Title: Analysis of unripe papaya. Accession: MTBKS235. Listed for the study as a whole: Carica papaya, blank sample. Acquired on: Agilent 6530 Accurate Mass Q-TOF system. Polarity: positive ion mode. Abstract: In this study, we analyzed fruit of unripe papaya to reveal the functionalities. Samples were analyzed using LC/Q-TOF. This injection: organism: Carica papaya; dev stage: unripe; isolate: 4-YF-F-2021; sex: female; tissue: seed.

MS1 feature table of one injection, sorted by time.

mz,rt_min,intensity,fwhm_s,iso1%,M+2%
630.684,1.81,2.4e3,3,-,-
572.747,1.81,2.1e3,3,28,-
1046.496,1.81,2.0e3,2,63,-
444.792,1.81,1.9e3,3,-,-
714.649,1.81,1.8e3,2,-,-
778.640,1.81,1.8e3,3,-,-
862.598,1.81,1.6e3,2,-,-
837.603,1.81,1.3e3,1,-,-
946.566,1.81,1.3e3,2,-,-
1216.427,1.81,1.2e3,2,-,-
548.723,1.81,1.2e3,2,-,-
962.536,1.81,3.2e3,2,48,-
462.765,1.81,3.1e3,3,-,-
694.678,1.81,2.5e3,3,-,-
190.911,1.81,2.3e3,3,-,-
612.712,1.81,2.0e3,2,-,-
696.674,1.81,1.6e3,2,-,-
293.846,1.81,1.6e3,3,-,-
267.160,1.81,1.2e3,1,-,-
914.573,1.81,1.1e3,1,-,-
376.804,1.82,3.6e3,3,-,-
921.567,1.82,1.3e3,1,-,-
740.674,1.82,1.2e3,3,-,-
357.246,1.82,1.6e3,5,-,-
382.091,1.83,2.7e3,3,-,-
220.041,1.83,2.4e3,4,-,-
558.834,1.83,2.3e3,1,-,-
545.819,1.83,1.6e3,2,-,-
253.024,1.83,1.4e3,1,-,-
574.828,1.83,1.2e3,1,-,-
612.800,1.83,2.3e3,2,-,-
632.771,1.83,2.0e3,2,-,-
444.877,1.83,2.0e3,1,-,-
528.839,1.83,1.9e3,3,-,-
728.840,1.83,1.9e3,1,-,-
474.871,1.83,1.7e3,2,-,-
322.953,1.83,1.4e3,2,-,-
151.949,1.83,1.2e3,2,-,-
306.949,1.84,3.2e3,2,-,-
560.918,1.84,2.7e3,2,-,-
360.917,1.84,1.9e3,2,-,-
406.910,1.84,1.7e3,2,-,-
276.956,1.84,1.3e3,2,-,-
238.989,1.84,1.2e3,2,-,-
644.877,1.84,2.0e3,1,-,-
530.923,1.84,1.5e3,1,-,-
492.961,1.84,1.4e3,1,-,-
351.968,1.84,3.2e3,2,-,-
550.101,1.84,2.0e3,2,-,-
383.078,1.84,1.9e3,3,-,-
478.955,1.84,1.3e3,1,-,-
565.003,1.85,3.3e3,1,-,-
192.997,1.85,3.3e3,2,-,-
363.005,1.85,3.0e3,2,-,-
735.012,1.85,2.6e3,1,-,-
577.019,1.85,2.2e3,1,-,-
336.948,1.85,1.9e3,2,-,-
533.014,1.85,1.7e3,1,-,-
711.033,1.85,1.7e3,1,-,-
181.088,1.85,1.6e3,4,-,-
636.939,1.85,1.4e3,1,-,-
747.029,1.85,1.4e3,1,-,-
325.038,1.85,3.5e3,2,-,-
541.029,1.85,3.3e3,2,-,-
665.054,1.85,2.5e3,1,-,-
452.910,1.85,2.3e3,1,-,-
679.067,1.85,2.1e3,1,-,-
622.928,1.85,1.5e3,1,-,-
681.063,1.85,1.3e3,1,-,-
555.045,1.85,1.2e3,1,-,-
319.150,1.85,1.1e3,4,-,-
144.064,1.86,2.4e3,3,-,-
298.992,1.86,2.3e3,2,-,-
276.045,1.86,1.6e3,2,-,-
168.008,1.86,1.6e3,3,-,-
373.021,1.86,1.6e3,3,-,-
509.062,1.86,1.5e3,1,-,-
306.056,1.86,1.4e3,1,-,-
327.034,1.86,1.2e3,2,-,-
172.017,1.86,2.9e3,3,-,-
326.125,1.86,2.5e3,2,-,-
355.039,1.86,2.4e3,2,-,-
339.052,1.86,2.3e3,2,-,-
382.083,1.86,2.1e3,2,-,-
318.126,1.86,1.6e3,2,-,-
175.223,1.86,1.2e3,2,-,-
201.034,1.87,3.3e3,4,-,-
337.167,1.87,3.1e3,3,-,-
174.893,1.87,1.2e3,2,-,-
169.055,1.87,2.3e3,2,-,-
420.133,1.87,2.3e3,2,-,-
141.957,1.87,2.1e3,6,-,-
323.141,1.87,2.0e3,4,-,-
324.131,1.87,1.7e3,3,-,-
349.085,1.87,1.4e3,2,-,-
303.068,1.87,3.3e3,2,-,-
251.120,1.87,2.3e3,3,-,-
306.059,1.87,1.5e3,3,-,-
304.076,1.87,1.5e3,6,-,-
115.049,1.87,1.4e3,6,-,-
631.148,1.87,1.2e3,2,-,-
317.082,1.88,3.0e3,1,-,-
455.116,1.88,1.5e3,4,-,-
543.125,1.88,1.2e3,4,-,-
150.078,1.88,1.6e3,5,-,-
312.129,1.88,1.3e3,4,-,-
127.031,1.88,1.3e3,2,-,-
238.090,1.89,3.2e3,6,-,-
348.080,1.89,1.5e3,3,-,-
317.086,1.89,3.0e3,4,-,-
250.090,1.90,3.7e3,2,-,-
479.122,1.90,2.8e3,4,-,-
495.100,1.90,2.0e3,5,-,-
611.187,1.90,1.7e3,3,47,-
274.104,1.90,1.2e3,2,-,-
563.222,1.90,1.5e3,4,-,-
124.999,1.90,1.2e3,5,-,-
385.062,1.91,1.5e3,3,-,-
407.105,1.91,1.2e3,3,-,-
315.113,1.91,3.6e3,5,-,-
500.146,1.91,1.4e3,6,-,-
250.094,1.91,3.5e3,5,-,-
739.257,1.91,3.4e3,5,36,-
260.094,1.91,2.8e3,7,-,-
461.179,1.91,1.7e3,4,-,-
351.072,1.91,1.6e3,2,-,-
331.095,1.91,1.5e3,6,-,-
561.127,1.91,1.5e3,5,-,-
625.194,1.91,1.3e3,4,64,-
316.112,1.91,1.2e3,4,-,-
651.238,1.92,2.2e3,5,-,-
399.072,1.92,1.9e3,3,-,-
429.072,1.92,1.2e3,5,-,-
228.087,1.92,1.2e3,4,-,-
98.024,1.92,1.2e3,6,-,-
211.070,1.92,3.6e3,6,-,-
70.029,1.92,2.3e3,5,-,-
413.090,1.92,2.0e3,4,-,-
465.120,1.93,1.7e3,2,-,-
331.089,1.93,1.1e3,1,-,-
336.094,1.93,1.2e3,3,-,-
249.044,1.94,2.7e3,3,-,-
725.239,1.94,2.5e3,7,35,-
200.047,1.94,1.9e3,1,-,-
349.103,1.94,1.5e3,3,-,-
351.080,1.94,1.4e3,3,-,-
131.143,1.94,1.9e3,2,-,-
121.068,1.95,2.1e3,5,-,-
249.048,1.95,1.9e3,5,-,-
527.137,1.95,1.9e3,3,-,-
415.058,1.95,1.8e3,5,-,-
625.118,1.95,1.3e3,4,-,-
543.114,1.95,2.2e3,3,-,-
478.161,1.95,1.7e3,3,-,-
235.094,1.95,1.6e3,3,-,-
641.089,1.95,1.5e3,4,-,-
607.217,1.95,1.2e3,3,-,-
294.115,1.96,2.7e3,4,-,-
659.188,1.96,1.8e3,4,-,-
513.135,1.96,3.1e3,3,24,-
595.118,1.96,2.9e3,3,41,33
247.089,1.96,1.6e3,2,-,-
481.083,1.96,1.4e3,7,-,-
263.109,1.96,1.2e3,5,-,-
529.094,1.96,3.7e3,3,28,-
230.102,1.96,1.9e3,5,-,-
229.078,1.96,1.4e3,3,-,-
415.054,1.97,1.9e3,7,-,-
246.095,1.97,1.7e3,4,-,-
174.045,1.97,1.3e3,2,-,-
822.162,1.97,1.2e3,4,51,-
495.017,1.97,1.2e3,1,-,-
283.099,1.97,2.7e3,4,-,-
176.091,1.97,2.4e3,4,-,-
489.188,1.97,2.2e3,7,-,-
150.069,1.97,1.5e3,2,-,-
270.115,1.97,1.4e3,4,-,-
328.108,1.98,2.0e3,4,-,-
314.107,1.98,1.5e3,2,-,-
298.073,1.98,1.5e3,2,-,-
664.118,1.98,1.4e3,5,-,-
228.087,1.98,1.6e3,4,-,-
143.018,1.99,2.5e3,3,-,-
561.041,1.99,2.2e3,8,-,-
591.188,1.99,2.2e3,3,62,-
762.244,1.99,2.2e3,4,87,-
418.150,1.99,1.8e3,2,-,-
545.144,1.99,1.8e3,9,-,-
280.105,1.99,1.8e3,2,-,-
821.156,1.99,3.3e3,7,-,-
181.085,1.99,2.0e3,2,-,-
740.157,1.99,1.9e3,2,-,-
577.106,1.99,1.6e3,3,-,-
90.054,1.99,1.5e3,4,-,-
875.263,1.99,1.2e3,1,-,-
708.207,1.99,2.6e3,8,65,-
235.097,1.99,2.2e3,3,-,-
561.143,1.99,1.8e3,6,-,-
338.109,1.99,1.5e3,2,-,-
158.044,1.99,1.3e3,4,-,-
174.044,2.00,2.4e3,3,-,-
489.195,2.00,1.8e3,2,-,-
146.057,2.00,2.3e3,3,-,-
271.079,2.01,3.7e3,5,-,-
162.075,2.01,3.5e3,2,-,-
807.179,2.01,2.5e3,6,-,-
164.067,2.01,2.3e3,6,-,-
176.051,2.01,2.3e3,7,-,-
218.106,2.01,1.9e3,6,-,-
191.040,2.01,2.8e3,2,-,-
187.104,2.01,2.2e3,4,-,-
249.108,2.01,2.1e3,3,-,-
637.225,2.01,2.1e3,8,50,-
875.768,2.01,1.6e3,3,62,-
363.614,2.01,1.5e3,4,-,-
384.091,2.01,1.4e3,7,-,-
449.166,2.01,1.3e3,2,-,-
522.199,2.01,3.6e3,5,29,-
247.082,2.01,2.0e3,2,-,-
883.253,2.01,1.7e3,4,57,-
652.228,2.01,1.4e3,7,-,-
290.573,2.01,1.1e3,3,-,-
344.124,2.02,3.1e3,6,-,-
519.178,2.02,2.6e3,4,-,-
385.089,2.02,2.6e3,8,28,-
187.107,2.02,2.3e3,5,-,-
414.044,2.02,2.1e3,7,-,-
745.206,2.02,1.6e3,3,55,-
221.110,2.02,1.3e3,3,-,-
203.047,2.02,3.2e3,8,-,-
220.115,2.02,3.2e3,4,-,-
176.009,2.02,3.0e3,5,-,-
144.064,2.02,2.8e3,7,-,-
519.172,2.02,2.6e3,3,-,-
281.572,2.02,2.6e3,6,-,-
543.133,2.02,2.2e3,6,-,-
577.104,2.02,2.2e3,5,33,-
875.264,2.02,1.9e3,2,-,-
193.055,2.02,1.9e3,6,-,-
61.040,2.02,1.8e3,4,-,-
199.097,2.02,1.8e3,5,-,-
203.145,2.02,1.7e3,1,-,-
613.188,2.02,1.3e3,3,71,-
276.998,2.02,1.2e3,2,-,-
837.130,2.03,3.2e3,6,31,-
118.080,2.03,2.6e3,3,-,-
115.038,2.03,2.4e3,22,-,-
109.028,2.03,2.2e3,6,-,-
186.074,2.03,2.1e3,10,-,-
355.608,2.03,1.9e3,6,-,-
73.029,2.03,1.7e3,7,-,-
55.019,2.03,1.2e3,4,-,-
294.002,2.03,1.2e3,7,-,-
371.096,2.03,3.5e3,7,-,-
713.197,2.03,2.8e3,4,44,-
192.556,2.03,2.2e3,7,-,-
397.040,2.03,1.8e3,9,-,-
308.106,2.03,1.3e3,3,-,-
379.095,2.03,1.3e3,2,-,-
168.063,2.04,2.1e3,4,-,-
370.581,2.04,2.0e3,4,-,-
245.049,2.04,1.7e3,4,-,-
545.150,2.04,1.6e3,4,-,-
366.110,2.04,1.5e3,5,-,-
531.138,2.04,1.4e3,5,-,-
189.084,2.04,1.3e3,2,-,-
396.032,2.04,1.8e3,8,-,-
289.557,2.04,1.5e3,3,-,-
295.008,2.04,1.5e3,3,-,-
274.583,2.04,1.4e3,5,-,-
323.135,2.04,1.3e3,3,-,-
463.066,2.04,3.5e3,11,-,-
155.019,2.04,2.3e3,6,-,-
260.099,2.04,2.0e3,2,-,-
369.085,2.04,1.4e3,3,-,-
410.047,2.04,1.3e3,5,-,-
573.109,2.05,2.1e3,6,-,-
425.156,2.05,1.9e3,2,-,-
219.090,2.05,1.8e3,2,-,-
191.038,2.05,2.9e3,3,-,-
495.017,2.05,1.9e3,9,-,-
146.051,2.06,1.8e3,2,-,-
531.132,2.06,1.6e3,4,-,-
275.993,2.06,1.6e3,2,-,-
481.075,2.06,1.2e3,5,-,-
369.081,2.06,1.2e3,3,-,-
260.110,2.06,2.6e3,8,-,-
272.086,2.06,2.6e3,7,-,-
193.052,2.06,1.5e3,2,-,-
249.104,2.06,1.5e3,2,-,-
146.115,2.07,3.0e3,5,-,-
501.124,2.07,1.6e3,3,-,-
168.058,2.07,1.6e3,3,-,-
156.034,2.07,1.4e3,4,-,-
607.203,2.07,1.4e3,7,-,-
270.098,2.08,1.7e3,4,-,-
573.118,2.08,1.6e3,3,-,-
412.101,2.08,1.3e3,2,-,-
624.228,2.08,1.2e3,6,-,-
249.046,2.08,2.8e3,4,-,-
555.167,2.08,1.4e3,4,-,-
443.049,2.08,1.2e3,7,-,-
571.138,2.09,2.3e3,5,47,-
637.167,2.09,1.4e3,4,49,-
464.067,2.09,1.2e3,5,-,-
246.179,2.09,1.1e3,3,-,-
157.095,2.09,3.4e3,5,-,-
158.081,2.09,2.8e3,6,-,-
280.993,2.09,1.3e3,9,-,-
497.143,2.09,1.3e3,1,-,-
182.097,2.09,1.2e3,6,-,-
339.085,2.09,1.2e3,7,-,-
781.298,2.09,1.2e3,4,-,-
413.101,2.09,1.1e3,5,-,-
411.096,2.10,3.6e3,9,-,-
143.024,2.10,2.1e3,1,-,-
649.260,2.10,2.0e3,4,34,-
113.963,2.10,1.6e3,13,-,-
191.037,2.11,2.7e3,3,-,-
599.271,2.11,1.8e3,6,-,-
251.061,2.11,1.6e3,3,-,-
303.064,2.11,1.5e3,3,-,-
320.147,2.11,1.2e3,5,-,-
135.083,2.11,2.6e3,5,-,-
205.079,2.11,1.4e3,2,-,-
155.018,2.11,1.3e3,6,-,-
425.170,2.11,2.5e3,7,25,-
114.090,2.11,2.1e3,5,-,-
115.086,2.11,2.0e3,5,-,-
263.083,2.11,1.7e3,3,-,-
350.209,2.11,1.5e3,4,-,-
197.082,2.11,1.3e3,3,-,-
487.196,2.12,1.2e3,3,-,-
161.033,2.13,3.2e3,4,-,-
162.108,2.13,2.9e3,4,-,-
253.115,2.13,1.8e3,5,-,-
289.084,2.13,1.6e3,2,-,-
407.153,2.13,1.2e3,5,-,-
143.028,2.13,2.8e3,5,-,-
207.049,2.13,2.3e3,2,-,-
116.034,2.13,1.8e3,6,-,-
248.109,2.13,1.7e3,3,-,-
323.117,2.13,1.3e3,2,-,-
142.048,2.13,1.3e3,2,-,-
418.188,2.14,2.1e3,5,27,-
463.060,2.14,1.4e3,1,-,-
288.088,2.14,1.3e3,6,-,-
229.021,2.14,1.2e3,3,-,-
87.050,2.14,3.4e3,4,-,-
232.123,2.14,2.0e3,3,-,-
413.106,2.14,1.5e3,3,-,-
226.075,2.14,1.3e3,3,-,-
219.097,2.15,1.3e3,3,-,-
506.167,2.16,2.9e3,3,25,-
207.054,2.16,2.5e3,2,-,-
238.038,2.16,2.0e3,7,-,-
228.107,2.16,1.9e3,6,-,-
131.049,2.16,1.7e3,5,-,-
348.071,2.16,1.5e3,2,-,-
128.104,2.17,1.6e3,5,-,-
125.025,2.17,1.4e3,5,-,-
124.037,2.17,2.9e3,4,-,-
184.069,2.17,1.9e3,3,-,-
230.055,2.17,1.4e3,2,-,-
183.051,2.18,3.3e3,5,-,-
205.114,2.18,2.9e3,2,-,-
248.114,2.18,1.9e3,2,-,-
213.063,2.18,1.8e3,2,-,-
129.018,2.18,2.0e3,6,-,-
248.111,2.18,2.0e3,2,-,-
409.100,2.18,1.3e3,5,-,-
158.005,2.18,1.2e3,3,-,-
273.087,2.18,1.2e3,2,-,-
168.051,2.18,2.0e3,5,-,-
269.115,2.18,1.8e3,1,-,-
151.077,2.18,1.7e3,5,-,-
358.134,2.18,1.3e3,6,-,-
475.177,2.18,1.3e3,3,-,-
157.019,2.19,1.6e3,7,-,-
394.180,2.19,1.2e3,6,-,-
207.049,2.19,3.3e3,3,-,-
274.185,2.19,2.3e3,5,-,-
128.069,2.20,2.9e3,3,-,-
215.101,2.20,1.3e3,4,-,-
222.062,2.20,1.2e3,3,-,-
232.119,2.20,2.3e3,10,-,-
125.070,2.20,1.8e3,4,-,-
233.053,2.20,1.5e3,1,-,-
178.105,2.20,1.5e3,3,-,-
164.068,2.20,1.3e3,3,-,-
288.203,2.21,3.4e3,4,-,-
143.031,2.21,2.8e3,3,-,-
295.113,2.21,2.6e3,6,-,-
168.053,2.21,1.7e3,2,-,-
342.142,2.21,1.4e3,6,-,-
207.052,2.21,2.9e3,3,-,-
325.116,2.21,2.3e3,2,-,-
130.968,2.21,1.4e3,5,-,-
157.999,2.21,1.3e3,2,-,-
301.020,2.21,1.2e3,2,-,-
